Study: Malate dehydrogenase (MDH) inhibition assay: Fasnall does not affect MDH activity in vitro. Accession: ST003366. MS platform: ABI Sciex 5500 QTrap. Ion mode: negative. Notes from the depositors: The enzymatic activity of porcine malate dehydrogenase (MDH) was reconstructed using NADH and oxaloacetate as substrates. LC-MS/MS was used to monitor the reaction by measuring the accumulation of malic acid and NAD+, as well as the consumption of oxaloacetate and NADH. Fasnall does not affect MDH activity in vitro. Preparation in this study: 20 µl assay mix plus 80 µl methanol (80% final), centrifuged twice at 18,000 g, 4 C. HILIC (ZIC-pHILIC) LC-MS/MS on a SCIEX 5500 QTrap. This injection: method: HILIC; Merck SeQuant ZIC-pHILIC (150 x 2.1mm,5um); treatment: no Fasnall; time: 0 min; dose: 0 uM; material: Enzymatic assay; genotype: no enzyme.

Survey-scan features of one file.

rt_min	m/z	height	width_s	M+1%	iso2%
1.10	93.035	1.7e2	4	-	-
1.39	93.035	2.4e2	2	-	-
1.54	93.035	2.4e2	4	-	-
1.63	93.035	1.4e2	9	-	-
2.06	78.960	1.3e2	3	-	-
2.44	78.960	8.7e1	23	-	-
2.59	93.035	1.4e2	8	-	-
2.63	73.030	7.0e4	8	-	-
2.67	88.052	7.5e4	5	-	-
2.87	78.960	8.7e1	9	-	-
3.06	87.009	8.6e2	17	-	-
3.81	44.998	8.8e5	120	-	-
3.85	147.045	8.3e2	8	-	-
4.34	147.045	6.2e2	4	-	-
4.49	147.045	3.1e2	2	-	-
4.75	78.960	3.8e2	6	-	-
4.99	78.960	4.6e2	5	-	-
5.00	78.960	5.4e2	4	-	-
5.04	88.040	1.0e4	106	-	-
5.06	78.960	3.1e2	7	-	-
5.23	78.960	9.8e2	5	-	-
5.24	78.960	7.3e2	5	-	-
5.28	120.012	2.3e4	6	-	-
5.30	408.011	2.3e2	4	-	-
5.36	78.960	3.8e2	5	-	-
5.39	78.960	6.1e2	4	-	-
5.47	78.960	5.9e2	3	-	-
5.47	78.960	4.6e2	6	-	-
5.51	78.960	5.3e2	8	-	-
5.52	408.011	1.5e2	15	-	-
5.55	78.960	4.1e2	4	-	-
5.59	78.960	4.7e2	5	-	-
5.68	79.957	2.0e3	6	-	-
5.89	79.957	6.0e2	6	-	-
5.94	78.960	9.4e2	6	-	-
5.97	78.960	2.8e3	4	-	-
6.00	78.960	2.1e3	4	-	-
6.00	78.960	2.1e3	4	-	-
6.00	408.011	1.5e2	18	-	-
6.04	78.960	1.9e3	7	-	-
6.04	78.960	1.1e3	7	-	-
6.11	272.900	2.6e4	14	-	-
6.18	79.957	2.6e3	6	-	-
6.19	88.040	6.3e3	8	-	-
6.24	102.056	6.2e3	12	-	-
6.30	78.960	9.0e1	6	-	-
6.37	128.035	5.1e2	9	-	-
6.38	88.040	6.8e3	7	-	-
6.43	88.040	8.7e3	7	-	-
6.46	79.957	1.4e3	10	-	-
6.53	99.009	6.9e3	36	-	-
6.61	272.900	1.5e4	9	-	-
6.64	120.012	4.9e5	4	-	-
6.64	102.056	6.0e3	17	-	-
6.69	88.040	6.6e3	16	-	-
6.69	87.009	1.4e3	51	-	-
6.71	78.960	1.5e2	11	-	-
6.76	128.035	2.6e3	5	-	-
6.80	120.012	1.9e6	12	-	-
6.96	73.033	1.8e4	21	-	-
7.08	79.957	8.0e2	13	-	-
7.12	88.040	5.8e3	9	-	-
7.53	71.014	9.2e3	17	-	-
7.57	115.004	3.9e4	14	-	-
7.57	71.014	1.3e4	18	-	-
7.96	87.009	2.8e5	22	-	-
8.01	88.040	3.5e4	22	-	-
9.95	173.009	2.2e3	156	-	-
12.89	156.078	3.0e2	18	-	-
12.95	131.083	4.0e3	27	-	-
